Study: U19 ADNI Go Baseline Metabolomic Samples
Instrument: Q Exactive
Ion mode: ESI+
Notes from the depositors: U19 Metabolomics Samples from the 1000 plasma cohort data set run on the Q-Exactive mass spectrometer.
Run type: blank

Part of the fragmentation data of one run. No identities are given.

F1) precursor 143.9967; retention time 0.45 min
#mz,Height
84.9602,100.0
100.1124,30.2
102.9706,19.0
120.0237,13.8
114.1154,11.6
122.0194,10.0
120.9810,8.0

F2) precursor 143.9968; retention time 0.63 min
#mz,Height
84.9602,100.0
100.1124,33.4
102.9705,17.5
120.0237,16.1
114.1153,10.1
122.0193,8.9
120.9809,7.0
97.0079,4.1

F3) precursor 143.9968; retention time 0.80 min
#mz,Height
84.9602,100.0
100.1124,30.2
102.9706,21.8
120.0237,13.0
114.1153,9.3
122.0193,8.7
120.9809,7.8

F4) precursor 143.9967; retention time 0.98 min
#mz,Height
84.9602,100.0
100.1124,29.8
102.9705,19.1
120.0237,17.0
122.0193,11.9
114.1153,10.2
120.9808,7.0

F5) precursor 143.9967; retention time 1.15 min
#mz,Height
84.9602,100.0
100.1124,27.8
102.9705,19.0
120.0237,13.0
122.0193,10.8
114.1153,8.7
120.9809,8.1

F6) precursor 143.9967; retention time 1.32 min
#mz,Height
84.9602,100.0
100.1124,29.8
102.9705,17.4
120.0237,13.9
122.0193,11.6
114.1153,10.0
120.9809,7.7
72.0814,4.2

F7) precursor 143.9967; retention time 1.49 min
#mz,Height
84.9602,100.0
100.1124,26.8
102.9705,19.8
120.0237,16.9
122.0193,11.5
114.1153,11.1
120.9808,6.4

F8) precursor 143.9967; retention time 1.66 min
#mz,Height
84.9602,100.0
100.1124,28.0
102.9705,18.4
120.0237,12.8
122.0193,12.1
114.1153,9.9
120.9809,8.2
97.0079,4.5

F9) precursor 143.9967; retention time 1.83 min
#mz,Height
84.9601,100.0
100.1124,32.9
102.9705,20.0
120.0237,16.9
122.0193,12.7
114.1152,9.6
120.9809,6.3
72.0814,4.0
97.0079,4.0

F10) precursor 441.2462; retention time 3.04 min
#mz,Height
441.2452,100.0
90.9771,24.5
89.0602,15.1
233.1352,8.7
83.0497,8.2
87.0446,7.3
109.0339,7.2
244.1688,7.1
114.0919,7.0

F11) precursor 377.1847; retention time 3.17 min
#mz,Height
377.1856,100.0
97.0651,10.1
111.0807,9.5
213.1121,8.9
95.0859,8.0
107.0859,7.5
115.0754,7.0
123.0805,6.8
83.0860,6.4
109.1013,5.7
99.0445,5.5
111.0442,4.9
231.1226,4.8
69.0342,4.8

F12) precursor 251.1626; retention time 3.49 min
#mz,Height
251.1617,100.0
95.0858,21.8
80.9483,21.7
123.0805,19.6
81.0704,15.1
107.0856,13.7
93.0702,13.1
207.1376,12.7
235.1685,12.4
85.0652,11.6
137.0961,11.5
109.0649,10.8
233.1528,10.8
119.0856,10.7

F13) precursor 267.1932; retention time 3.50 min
#mz,Height
267.1927,100.0
81.0704,19.9
123.0803,17.8
95.0859,17.1
85.0653,16.0
97.0651,15.9
57.0706,15.8
119.0857,14.8
93.0703,13.9
109.0651,13.5
251.1637,12.6
249.1848,12.2
107.0858,11.6
121.1012,11.0

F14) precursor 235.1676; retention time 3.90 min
#mz,Height
235.1678,100.0
57.0706,17.8
121.1012,17.3
159.1171,16.3
81.0706,15.2
219.1744,13.5
161.1326,12.9
95.0861,12.9
123.0807,12.2
107.0860,11.9
69.0706,11.3
172.9777,11.1
133.1013,10.7
201.1637,10.2

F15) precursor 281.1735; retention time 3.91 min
#mz,Height
281.1729,100.0
95.0859,52.2
109.1013,50.4
263.1635,45.3
57.0706,43.7
121.1012,43.0
123.0806,41.9
81.0704,41.3
265.1793,38.6
93.0703,35.1
85.0652,31.6
97.0652,31.3
71.0497,31.2
99.0808,29.6
